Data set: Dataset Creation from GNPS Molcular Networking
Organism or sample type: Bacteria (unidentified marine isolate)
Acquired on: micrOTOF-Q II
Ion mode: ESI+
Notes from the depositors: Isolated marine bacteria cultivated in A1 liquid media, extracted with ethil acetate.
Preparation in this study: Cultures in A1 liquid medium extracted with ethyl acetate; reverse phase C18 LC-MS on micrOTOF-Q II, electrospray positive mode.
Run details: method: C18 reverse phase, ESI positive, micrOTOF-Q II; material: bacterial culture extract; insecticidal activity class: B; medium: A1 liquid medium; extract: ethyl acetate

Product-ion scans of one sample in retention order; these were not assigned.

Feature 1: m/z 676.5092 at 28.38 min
133.080:24 261.216:26 291.221:24 317.248:17 329.309:19 330.209:100 331.210:29 335.262:20 348.172:17 349.272:26 381.228:19 399.237:37 467.329:22 487.349:24 525.387:62 526.387:45 535.457:40 536.474:17 537.475:18 544.390:20 583.403:43 601.415:32 623.876:20 659.471:62 660.471:43 661.464:17 673.532:22 674.484:35

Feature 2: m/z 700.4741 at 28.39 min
117.087:16 133.086:41 274.178:16 285.281:55 286.283:16 305.748:14 309.195:19 327.755:23 328.257:11 328.759:15 329.302:21 330.308:11 349.773:24 353.221:12 371.230:13 373.126:12 397.241:11 415.249:11 461.373:11 503.303:13 591.379:15 688.968:16 689.486:42 689.973:11 697.479:19 697.988:100 698.488:39 700.465:50

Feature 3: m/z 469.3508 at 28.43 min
100.072:40 107.042:40 113.114:45 116.963:45 121.061:83 123.109:47 177.111:40 218.192:52 248.218:52 271.323:39 299.252:48 308.305:40 313.292:38 335.260:38 339.206:40 344.119:44 356.080:45 357.125:83 370.237:56 398.297:40 399.357:54 407.372:42 413.370:39 433.317:100 433.437:45 452.300:46 466.462:39 467.427:90

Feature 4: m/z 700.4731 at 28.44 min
117.089:25 124.998:20 133.085:100 265.161:32 285.274:93 286.278:33 298.157:21 309.197:47 327.216:21 327.759:25 329.310:25 333.186:21 349.772:31 350.272:23 353.217:35 373.120:40 374.127:22 397.254:33 398.236:20 503.302:25 685.505:76 686.494:27 688.968:30 689.470:55 689.999:20 697.474:37 697.978:84 698.485:31

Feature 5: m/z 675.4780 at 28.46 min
117.091:30 131.068:16 133.084:56 265.165:31 283.175:15 285.277:78 291.233:30 295.687:23 305.747:16 306.239:15 309.192:32 327.758:16 328.260:15 329.307:45 330.212:36 339.712:15 349.775:53 353.220:34 399.245:17 525.375:45 526.396:18 568.857:14 659.482:27 660.479:16 666.964:71 667.470:31 667.963:30 675.474:100

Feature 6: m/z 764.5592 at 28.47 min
121.062:2 133.080:1 273.221:1 289.232:1 291.228:5 317.238:2 333.256:2 335.258:3 336.255:1 357.151:1 379.278:1 381.245:1 467.324:1 469.334:1 487.295:1 555.384:1 613.428:20 614.432:7 615.428:2 671.483:2 672.509:1 747.531:10 748.525:5 749.528:2 761.572:3 761.853:1 762.582:2 764.551:100

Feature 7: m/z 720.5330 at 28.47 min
105.065:2 107.084:2 133.088:2 273.229:2 279.176:2 287.237:2 291.235:9 293.190:2 299.179:3 317.244:3 335.252:8 357.231:2 423.303:3 443.272:5 511.363:4 529.373:2 569.407:18 570.407:8 577.522:11 578.524:9 579.541:4 627.446:5 628.472:2 703.496:22 704.500:12 705.486:2 718.545:3 720.524:100

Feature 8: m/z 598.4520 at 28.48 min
104.079:17 117.092:20 123.104:13 130.054:14 130.164:14 133.086:15 255.230:100 256.236:50 281.042:24 285.068:13 299.239:13 305.103:15 307.129:13 319.281:20 339.272:28 340.040:17 343.770:15 401.306:16 431.222:13 483.447:12 546.439:25 561.352:13 563.432:22 566.366:18 581.415:82 582.427:27 583.423:16 596.379:34

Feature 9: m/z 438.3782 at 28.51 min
91.055:5 105.068:4 106.081:3 107.080:5 109.104:3 127.148:3 131.065:4 133.089:22 240.152:4 271.254:3 283.185:3 311.092:3 315.284:5 324.079:6 357.148:34 358.146:6 359.131:4 363.412:3 370.275:3 377.306:5 380.309:4 385.251:3 421.350:100 422.103:4 422.355:16 423.351:8 430.790:3 436.362:3

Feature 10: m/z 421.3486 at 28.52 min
91.053:15 92.049:15 107.080:18 109.099:100 110.102:21 111.004:35 121.024:16 121.068:17 127.112:92 137.058:20 277.219:18 278.215:16 296.250:35 297.234:40 304.095:16 316.138:15 348.309:15 359.349:16 365.306:32 366.309:77 377.106:26 383.303:16 384.272:15 390.277:20 391.251:18 394.118:19 411.116:15 419.309:23

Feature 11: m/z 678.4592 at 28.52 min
117.092:18 133.085:25 265.170:16 285.279:39 286.287:12 291.232:29 305.746:12 306.250:16 309.194:21 328.248:16 329.301:40 330.217:14 330.298:14 331.220:14 335.161:70 336.171:15 353.222:23 376.186:17 397.242:16 399.244:12 525.377:19 526.373:16 659.473:28 660.475:16 667.461:39 675.474:25 675.975:24 676.499:100

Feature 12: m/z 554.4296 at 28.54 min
109.098:6 137.049:4 255.232:100 256.233:24 257.230:6 267.271:6 290.139:4 291.210:6 305.244:4 309.216:4 327.201:4 357.139:8 359.136:4 365.319:5 371.226:6 387.310:11 387.882:4 396.413:4 452.347:4 501.388:6 519.441:6 524.183:4 536.540:5 537.401:31 538.391:4 539.426:6 551.591:9 552.621:11

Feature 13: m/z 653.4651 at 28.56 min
117.091:26 130.036:14 133.084:100 265.165:38 274.184:13 275.215:19 285.273:93 286.275:19 295.694:26 297.237:19 305.749:22 306.249:13 309.189:45 327.194:16 327.763:44 329.303:76 330.305:30 349.774:29 350.293:14 353.219:42 415.250:17 417.358:13 441.274:28 485.285:22 540.471:14 591.353:13 644.943:21 645.936:28

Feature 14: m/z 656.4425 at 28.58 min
117.085:50 133.086:93 265.168:43 274.175:17 276.155:21 285.282:56 286.278:41 295.691:23 309.190:48 310.192:17 315.281:18 328.257:32 329.304:95 330.293:22 353.213:42 371.219:22 397.243:32 441.284:19 459.286:40 485.305:25 547.325:24 641.481:100 642.468:26 645.459:35 645.950:20 653.468:36 653.971:55 654.472:26

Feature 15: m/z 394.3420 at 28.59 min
89.053:4 105.067:3 107.061:3 125.126:4 133.085:10 134.092:12 139.067:4 151.096:4 175.022:3 195.127:5 251.044:9 252.056:3 258.724:3 266.114:3 276.167:2 279.216:3 283.202:5 299.200:2 315.103:4 315.272:3 333.061:2 357.153:2 376.289:2 377.326:100 378.145:2 378.330:17 379.324:11 383.116:4

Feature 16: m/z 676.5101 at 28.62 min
121.071:4 285.288:3 289.248:3 291.232:27 292.241:11 293.173:3 313.203:7 317.244:7 323.187:4 330.205:17 333.239:4 335.253:7 379.298:3 381.225:4 397.245:3 399.238:20 400.238:6 467.339:4 485.338:5 525.380:42 526.380:9 527.384:5 537.493:3 583.413:11 659.469:38 660.492:18 661.464:5 676.500:100

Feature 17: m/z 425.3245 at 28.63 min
105.072:5 106.129:2 107.082:2 121.069:2 126.032:2 129.128:3 133.077:2 149.022:2 261.225:2 272.235:2 285.264:3 291.230:6 292.052:4 305.359:2 309.144:2 310.230:2 316.232:3 337.256:2 365.310:2 369.112:2 371.277:2 372.361:2 380.329:2 391.359:2 407.306:3 408.333:2 422.994:2 423.308:100

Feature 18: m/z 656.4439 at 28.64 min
117.088:22 118.093:23 133.087:72 283.170:21 285.275:100 286.276:26 305.753:18 309.197:35 327.201:18 327.762:17 329.296:42 330.316:17 353.213:44 371.221:16 372.271:15 377.215:14 391.349:13 397.250:19 415.248:22 459.283:52 547.341:16 635.384:14 641.480:75 642.498:41 645.455:42 653.454:26 653.971:37 654.460:39

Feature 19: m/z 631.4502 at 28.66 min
105.065:12 133.086:56 265.167:18 273.236:11 285.277:36 291.229:10 305.250:15 309.202:9 317.706:10 327.766:17 329.300:27 335.264:15 349.769:10 353.214:21 355.213:41 395.364:29 396.372:22 397.246:19 413.374:100 414.380:60 415.384:14 435.375:10 481.358:26 485.299:10 615.448:35 616.455:19 622.935:10 623.434:16

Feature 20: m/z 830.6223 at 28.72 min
263.102:14 269.082:10 277.963:12 301.296:10 325.237:13 331.237:10 358.135:10 390.276:15 408.314:13 411.369:13 414.160:17 423.319:13 467.162:11 467.327:10 495.160:11 504.327:16 529.331:10 561.508:11 614.321:10 650.948:14 666.970:13 676.290:11 691.283:13 791.225:11 799.698:11 814.598:13 820.280:11 830.613:100

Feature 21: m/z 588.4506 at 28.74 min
121.063:16 133.084:9 203.184:9 269.176:11 279.147:14 287.230:21 291.227:48 300.263:10 301.255:16 305.238:17 311.183:46 327.296:18 331.275:20 337.191:11 349.256:19 355.206:57 431.280:11 437.316:35 495.380:16 513.392:12 551.287:13 551.401:10 571.420:100 572.408:13 573.395:10 585.429:10 586.513:10 588.455:26

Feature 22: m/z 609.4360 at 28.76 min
89.056:17 121.099:17 133.084:58 265.161:35 285.281:96 286.287:43 287.172:29 309.194:60 327.213:20 327.278:23 327.768:15 329.305:100 330.309:19 349.764:19 353.211:29 355.145:15 371.228:16 397.245:20 441.274:31 483.296:15 485.280:20 502.806:15 503.310:20 547.324:15 549.427:18 577.516:18 592.413:15 607.460:20

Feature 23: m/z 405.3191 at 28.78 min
105.063:34 129.026:16 206.035:34 229.843:26 230.026:28 245.212:22 255.240:35 263.261:26 266.255:24 272.206:28 276.196:16 288.083:19 288.950:11 297.242:36 323.237:13 328.100:20 329.091:11 331.002:11 353.174:20 365.224:29 366.278:16 373.276:18 375.262:41 378.281:23 387.293:22 403.137:11 403.275:100 403.411:15

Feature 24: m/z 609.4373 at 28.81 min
111.116:15 117.087:45 133.084:100 265.167:20 275.219:15 283.171:15 285.277:82 286.281:12 297.236:11 309.191:47 310.191:14 327.198:12 329.303:83 330.310:20 353.216:39 371.231:15 395.234:11 397.241:30 441.268:16 485.290:13 494.290:18 502.813:14 503.310:21 529.324:13 547.326:11 591.370:14 600.919:20 601.428:13

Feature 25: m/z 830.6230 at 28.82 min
101.060:6 116.045:7 117.086:5 157.126:5 273.206:9 291.195:16 293.215:7 295.159:5 311.319:7 344.075:5 359.168:6 399.318:6 407.314:7 418.146:5 422.293:6 521.384:8 531.392:5 552.402:7 584.398:5 601.425:10 643.481:5 691.356:6 715.664:6 813.582:14 814.589:13 815.593:8 816.567:6 830.619:100

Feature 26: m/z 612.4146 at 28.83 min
117.089:20 133.086:100 177.116:14 265.164:23 283.172:12 285.277:43 286.279:16 289.162:10 308.221:9 309.194:27 327.204:16 329.304:40 330.301:24 333.188:16 350.273:12 353.218:23 354.217:21 373.327:12 377.214:15 397.252:22 398.245:10 415.267:22 435.358:11 503.311:18 591.347:10 597.448:18 609.421:11 609.943:10

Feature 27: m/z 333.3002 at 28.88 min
107.061:11 121.096:38 255.219:31 257.827:10 266.133:32 275.092:9 279.185:32 289.229:36 293.226:24 296.197:20 302.216:26 315.188:31 331.211:100

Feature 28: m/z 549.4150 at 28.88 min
89.055:15 109.120:13 115.098:23 117.091:100 118.088:17 134.085:14 157.128:15 266.083:13 268.282:13 270.719:13 282.214:18 291.216:68 298.349:41 309.220:20 346.078:13 349.258:40 357.148:26 367.266:48 407.302:81 408.294:21 423.308:13 447.285:14 465.348:27 487.837:17 523.373:14 534.217:18 540.414:33 547.442:27

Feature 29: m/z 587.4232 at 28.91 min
111.118:15 117.088:35 133.086:100 265.165:13 283.180:17 285.276:76 286.281:19 287.188:17 291.226:38 305.246:20 309.190:38 311.192:38 327.200:21 327.760:15 329.304:56 330.299:13 331.270:14 353.211:40 355.217:23 391.337:14 397.238:20 415.247:13 441.266:24 459.285:15 495.363:15 547.334:14 571.420:42 572.418:15

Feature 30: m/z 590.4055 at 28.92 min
91.051:16 117.088:50 121.066:17 131.070:20 133.084:100 265.159:22 283.177:25 285.279:79 286.281:24 291.232:60 305.245:32 309.192:37 311.191:48 327.203:20 329.303:36 330.309:21 331.262:19 333.189:18 353.222:21 354.227:17 355.211:24 435.356:21 441.274:22 472.292:16 495.369:20 571.416:41 572.424:29 588.439:34

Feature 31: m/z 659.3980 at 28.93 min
132.102:16 133.085:19 139.034:16 248.129:16 271.214:15 291.224:18 294.212:21 297.268:18 302.110:14 309.186:19 327.196:17 343.159:50 354.329:14 355.313:18 398.373:18 459.284:48 478.374:15 491.213:14 507.367:17 543.359:16 547.276:100 548.272:55 549.267:39 603.325:36 617.398:15 642.459:14 656.557:15 657.435:26

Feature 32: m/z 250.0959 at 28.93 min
87.035:20 103.023:13 105.033:60 109.060:29 112.022:20 113.012:56 114.135:12 129.922:7 130.036:100 130.175:12 148.040:21 233.903:34

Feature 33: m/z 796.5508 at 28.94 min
121.095:4 125.000:17 184.072:5 269.834:4 291.155:3 307.258:4 307.724:4 309.239:5 310.254:5 314.700:5 357.138:6 401.785:5 403.345:4 409.342:4 485.383:5 488.590:4 501.056:5 501.455:3 616.464:4 662.414:4 716.533:4 721.657:4 761.617:3 780.206:4 780.542:71 781.557:21 782.563:4 796.548:100

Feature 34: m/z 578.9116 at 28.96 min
67.081:41 95.092:49 107.925:37 109.097:52 283.289:35 298.282:41 305.159:49 307.261:39 309.199:50 327.256:39 328.210:37 334.083:37 357.132:45 407.343:38 410.245:45 412.318:50 415.427:36 425.313:38 427.314:43 443.213:36 471.448:41 500.372:37 519.321:36 561.200:41 561.544:39 576.390:57 576.549:100 577.372:94

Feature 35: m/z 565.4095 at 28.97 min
89.057:20 101.045:14 265.161:16 275.712:16 281.279:21 282.291:23 284.322:23 285.275:22 295.696:14 296.324:48 298.339:36 299.351:16 300.364:14 309.179:30 309.693:17 312.322:20 327.212:16 353.224:20 357.152:100 358.136:31 441.256:19 459.282:15 503.306:20 547.330:27 548.519:14 563.352:18 563.572:41 563.816:17

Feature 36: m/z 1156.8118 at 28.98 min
113.046:6 115.071:5 125.127:4 133.083:15 285.318:5 313.276:5 324.357:4 357.134:15 392.184:4 396.296:4 398.179:6 417.287:4 418.269:4 453.271:4 526.360:5 635.446:5 639.461:4 691.293:7 704.559:4 707.276:4 759.540:5 832.440:5 842.722:4 980.836:4 1126.244:4 1153.770:5 1154.673:6 1156.810:100

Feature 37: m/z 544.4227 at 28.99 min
110.107:9 121.061:11 161.129:8 261.220:14 270.255:12 291.222:10 292.049:12 293.179:21 303.215:9 305.246:100 306.248:21 307.253:11 311.179:63 312.196:13 325.210:9 345.275:24 357.145:18 387.252:20 391.298:12 426.103:14 451.343:19 527.395:68 528.433:14 529.393:17 541.499:9 542.165:19 542.555:11 544.429:30

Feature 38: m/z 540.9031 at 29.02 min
89.051:4 93.077:5 105.065:6 109.103:5 115.096:5 117.086:4 121.064:5 124.108:4 267.161:6 270.031:7 285.282:5 287.258:6 291.216:7 292.057:8 303.226:4 305.254:14 311.211:6 327.206:10 345.283:6 364.298:4 459.095:4 460.210:5 472.307:4 507.432:6 523.449:6 527.407:5 538.584:100 539.341:5

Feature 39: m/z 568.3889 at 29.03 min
113.062:16 117.091:21 131.066:16 133.084:100 265.166:14 285.278:57 309.194:21 310.198:16 327.203:14 329.307:39 353.219:34 355.215:9 357.143:22 371.229:38 375.194:12 377.213:10 397.249:13 419.230:13 421.235:10 435.365:10 441.261:17 450.275:12 503.298:14 547.335:23 565.611:18 566.449:12 566.622:60

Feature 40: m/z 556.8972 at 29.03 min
92.052:35 96.087:31 107.081:30 113.081:29 115.065:34 117.085:32 271.172:31 273.151:31 284.301:43 326.273:30 329.176:30 331.191:31 354.361:31 358.149:53 365.347:29 371.224:100 371.332:29 372.112:32 373.109:29 393.255:32 395.361:29 418.290:35 424.307:43 447.460:32 524.629:29 539.251:49 539.422:73 554.368:35

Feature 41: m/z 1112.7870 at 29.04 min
95.053:2 113.072:1 133.096:7 279.057:2 339.157:2 372.145:2 381.086:1 421.312:1 424.305:2 505.206:1 511.096:2 520.184:1 529.132:1 568.428:2 577.500:2 593.065:1 599.503:2 635.486:1 637.286:2 638.073:2 691.293:3 805.562:1 915.720:1 946.621:1 947.063:2 1078.695:1 1095.774:4 1112.783:100

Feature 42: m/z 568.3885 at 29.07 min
111.112:11 117.093:17 133.082:80 265.164:17 283.176:21 285.276:35 286.271:14 309.185:51 310.194:15 311.221:11 327.214:13 329.301:36 330.306:20 353.230:21 354.221:19 357.148:38 371.231:29 397.235:22 441.281:17 459.280:12 503.305:12 547.333:13 566.619:100

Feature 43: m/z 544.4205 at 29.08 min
91.050:16 105.073:12 115.076:13 121.058:16 133.083:25 285.170:15 285.275:11 286.282:10 290.282:15 291.231:17 301.250:22 305.247:100 306.256:33 311.184:54 312.184:16 335.254:13 345.264:14 349.265:12 353.212:13 387.245:13 426.111:13 451.352:14 487.437:11 527.388:80 528.394:29 542.172:16 542.559:90 544.422:19

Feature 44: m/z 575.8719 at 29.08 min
107.058:33 114.051:27 117.084:29 121.059:100 174.084:36 215.175:30 227.237:29 267.275:42 283.271:49 285.268:40 307.236:29 336.255:31 353.220:43 355.209:80 356.213:29 357.148:32 359.253:31 375.198:29 381.137:30 387.235:32 481.370:73 501.883:32 502.387:31 527.350:28 531.395:35 557.396:75 561.360:29 573.424:45

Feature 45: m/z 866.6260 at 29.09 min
95.082:31 103.034:52 113.055:44 117.055:48 147.079:42 260.238:40 291.230:63 292.711:33 295.212:37 301.177:40 306.250:41 307.260:100 319.314:40 327.201:33 334.109:39 378.362:41 391.015:38 423.300:37 519.355:59 555.395:39 558.100:35 605.784:34 618.437:43 664.010:53 696.007:37 708.659:36 713.435:38 850.656:41

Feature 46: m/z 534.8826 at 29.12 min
102.119:10 103.072:12 108.070:12 113.118:15 133.087:15 267.268:11 277.191:11 281.242:15 284.714:20 325.264:12 340.095:14 349.337:11 355.225:12 357.141:100 357.280:13 369.177:15 395.212:14 398.173:43 414.135:14 442.091:11 443.268:12 451.245:14 459.324:11 474.399:13 491.194:12 497.320:11 532.551:12 533.316:27

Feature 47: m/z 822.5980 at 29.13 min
101.065:14 102.048:14 107.099:15 109.018:12 147.077:20 157.138:14 286.184:14 291.225:23 323.224:13 335.262:18 349.261:16 357.170:15 378.271:12 389.319:15 394.199:14 423.307:100 437.290:16 437.783:15 537.477:13 551.488:21 556.401:14 612.289:14 613.439:27 616.975:13 632.438:14 671.433:15 677.486:13 806.546:36

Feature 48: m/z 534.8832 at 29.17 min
100.997:16 105.083:14 108.051:14 117.108:15 129.043:15 133.099:12 174.074:14 177.104:13 239.731:12 281.272:19 283.248:24 303.284:13 310.195:17 317.133:14 329.217:25 357.150:100 371.165:12 377.171:12 399.169:12 405.100:14 418.018:35 461.420:17 478.400:14 489.296:17 503.297:12 517.301:19 517.493:12 533.319:22

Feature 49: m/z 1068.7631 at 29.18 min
112.037:1 115.075:1 117.091:1 127.149:1 130.041:2 131.896:1 133.086:4 135.095:1 141.159:1 285.286:1 319.217:1 357.153:1 423.297:1 425.253:1 473.304:1 520.148:1 527.425:1 536.372:1 553.432:1 601.391:1 643.354:1 760.478:1 770.535:1 786.601:1 1051.763:1 1052.744:2 1066.639:1 1068.761:100

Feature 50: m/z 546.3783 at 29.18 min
89.055:10 91.048:9 97.094:9 117.092:24 121.061:10 133.084:100 283.176:9 285.275:16 286.286:10 289.161:10 291.226:20 305.247:41 306.248:15 309.194:21 311.189:29 312.185:9 329.299:20 333.212:10 335.260:10 345.275:12 349.260:16 353.213:24 391.328:9 441.263:10 465.338:10 503.302:11 527.394:24 528.399:12

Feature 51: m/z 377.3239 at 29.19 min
91.048:20 95.057:29 107.106:29 117.059:25 119.086:27 123.051:26 133.099:24 145.089:26 152.057:16 252.061:23 298.867:17 299.071:12 299.216:100 299.903:12 300.238:19 300.780:13 319.250:13 323.169:22 333.307:21 337.163:17 341.204:19 343.268:29 344.218:29 357.280:29 358.308:20 359.283:30 361.232:23 375.283:34
